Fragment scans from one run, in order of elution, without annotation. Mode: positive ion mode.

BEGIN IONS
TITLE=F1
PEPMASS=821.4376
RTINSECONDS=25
137.0352 10
150.0677 90
178.1022 100
179.0499 77
179.1044 15
180.0533 10
204.1200 11
210.0951 10
240.1069 30
320.1754 9
346.1930 56
347.1943 10
373.2029 23
374.1899 10
387.1840 17
389.2008 21
391.2514 29
392.2549 9
407.2473 72
408.2500 17
419.2485 29
420.2516 10
435.2427 83
436.2446 16
523.2756 14
551.2725 44
552.2785 30
821.4377 54
END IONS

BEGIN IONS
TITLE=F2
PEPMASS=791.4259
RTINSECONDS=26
150.0685 48
151.0729 3
164.0850 37
165.0887 4
178.1016 100
179.1052 12
210.0954 20
306.1584 27
307.1623 5
319.1916 4
359.1884 7
373.2022 44
374.2060 9
377.2366 38
378.2399 8
387.1832 16
388.1850 4
390.2293 3
405.2306 70
406.2348 18
455.2122 5
473.2235 23
474.2299 6
582.3160 37
583.3193 15
584.3226 4
729.9266 4
791.4255 13
END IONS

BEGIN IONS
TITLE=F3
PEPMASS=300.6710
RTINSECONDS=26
70.0308 3
91.0245 3
100.0843 12
105.0426 5
108.0297 3
121.0387 2
123.0546 4
128.0811 61
129.0419 4
132.0570 4
135.0549 6
143.0628 3
145.0414 3
145.0759 3
149.0608 10
150.0633 3
155.0401 7
156.0778 21
157.0804 2
159.0922 4
164.0852 100
165.0879 9
169.0806 2
175.0928 2
194.1170 7
227.1244 2
242.0839 2
288.1443 3
END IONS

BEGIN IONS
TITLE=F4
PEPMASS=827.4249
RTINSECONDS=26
150.0650 2
178.1025 15
179.1048 3
404.1934 3
405.2318 5
437.2558 3
446.2818 2
518.2134 3
576.2676 17
577.2691 7
590.2845 2
605.3016 3
606.3029 2
608.3034 4
622.0341 3
622.3101 38
623.3132 12
624.3207 3
706.3654 2
825.3950 2
827.4245 100
END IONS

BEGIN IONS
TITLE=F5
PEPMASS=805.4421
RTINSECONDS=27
150.0681 41
151.0714 4
164.0851 12
165.0322 3
178.1021 89
179.1056 10
210.0943 21
224.1111 4
238.1267 8
260.1148 4
320.1754 10
359.1885 5
373.2044 93
374.2072 22
377.2353 5
387.1839 24
388.1864 5
391.2524 68
392.2556 17
405.2317 10
419.2481 100
420.2516 26
421.2543 6
568.3024 8
596.3320 51
597.3348 24
598.3389 4
805.4410 10
END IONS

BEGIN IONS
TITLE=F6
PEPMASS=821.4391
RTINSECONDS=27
137.0355 11
150.0680 63
178.1025 99
179.0495 37
179.1048 13
210.0950 13
238.1287 23
240.1071 19
346.1898 25
359.1874 60
360.1970 11
373.2012 11
377.2358 35
387.1844 16
389.2011 12
391.2511 30
405.2318 100
406.2376 24
407.2485 37
415.2170 25
419.2504 30
435.2426 53
551.2731 21
552.2812 16
582.3153 66
583.3237 19
819.4529 20
821.4355 39
END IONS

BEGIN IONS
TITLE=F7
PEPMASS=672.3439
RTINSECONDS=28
100.0831 57
101.0859 3
121.0398 5
128.0814 10
135.0548 6
146.0935 13
155.0402 8
156.0788 11
164.0846 3
176.0866 11
192.0824 35
193.0863 5
220.0786 18
224.1478 7
233.1130 7
242.1608 9
282.1517 10
283.1884 5
301.1787 8
303.1953 4
319.1908 11
347.1867 100
348.1913 23
349.1921 4
378.2090 6
474.2921 55
475.2950 18
476.3013 4
END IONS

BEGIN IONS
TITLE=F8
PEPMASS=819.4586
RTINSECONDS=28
150.0674 20
178.1021 100
179.0502 5
179.1063 11
196.0784 5
224.1119 9
238.1277 29
239.1311 4
306.1573 6
320.1757 6
359.1873 46
360.1910 11
377.2355 34
378.2418 5
391.2530 22
392.2529 6
401.1999 4
405.2307 69
406.2366 15
407.2428 4
415.2161 15
419.2481 34
420.2487 9
554.3204 7
582.3168 54
583.3193 28
584.3178 5
819.4577 28
END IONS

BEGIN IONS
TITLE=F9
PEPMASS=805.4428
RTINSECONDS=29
150.0680 20
164.0841 13
178.1018 100
179.1054 14
210.0956 9
224.1083 4
238.1285 11
320.1786 5
326.1263 4
373.2042 53
374.2069 8
377.2354 12
386.1858 3
387.1842 13
388.1856 4
391.2144 5
391.2518 33
392.2589 9
405.2299 13
419.2477 55
420.2532 18
501.2549 18
502.2584 7
568.2982 8
596.3316 28
597.3402 12
598.3326 3
805.4413 21
END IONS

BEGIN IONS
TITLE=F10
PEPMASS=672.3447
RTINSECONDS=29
100.0827 59
101.0872 5
121.0378 4
128.0820 8
135.0557 5
146.0943 10
155.0409 9
156.0791 12
164.0856 6
174.0706 4
176.0856 13
192.0824 33
196.1496 4
220.0773 15
224.1478 10
233.1128 10
236.0777 5
242.1581 9
282.1487 9
301.1775 7
303.1938 5
319.1906 12
347.1875 100
348.1902 25
378.2122 7
474.2926 61
475.2934 14
476.2993 4
END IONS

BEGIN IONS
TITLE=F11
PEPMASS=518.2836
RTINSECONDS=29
100.0836 13
109.0372 2
121.0384 3
128.0830 3
134.0718 3
146.0954 3
149.0742 2
164.0820 3
176.0909 3
231.0751 2
242.1580 2
243.0156 2
273.0988 3
341.1274 2
347.1863 5
348.1881 2
361.2024 45
362.2021 10
363.2035 3
401.1363 2
515.2274 2
515.3068 100
516.3082 50
END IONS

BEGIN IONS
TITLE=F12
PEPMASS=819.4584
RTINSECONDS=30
150.0681 41
164.0853 30
178.1022 73
179.1062 12
196.0783 7
224.1113 6
238.1284 32
239.1329 4
306.1588 23
359.1890 21
360.1917 4
373.2041 53
374.2075 15
377.2364 47
378.2412 12
391.2538 18
392.2548 5
405.2315 100
406.2347 24
415.2169 26
416.2204 6
419.2491 29
420.2511 7
554.3185 9
582.3156 83
583.3195 37
584.3196 6
819.4564 20
END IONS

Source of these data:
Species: Moorena bouillonii
Acquired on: impact HD
Study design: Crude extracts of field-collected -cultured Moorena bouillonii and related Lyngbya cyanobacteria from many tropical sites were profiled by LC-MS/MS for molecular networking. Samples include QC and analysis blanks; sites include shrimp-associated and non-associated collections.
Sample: material: cyanobacterial biomass; shrimp association: shrimp; extract: dichloromethane-methanol (2:1); latitude and longitude as deposited: 13.25 N, 144.65 E; setting: Guam
Project: Moorena bouillonii extracts
Keywords: Cyanobacterium, Moorena bouillonii
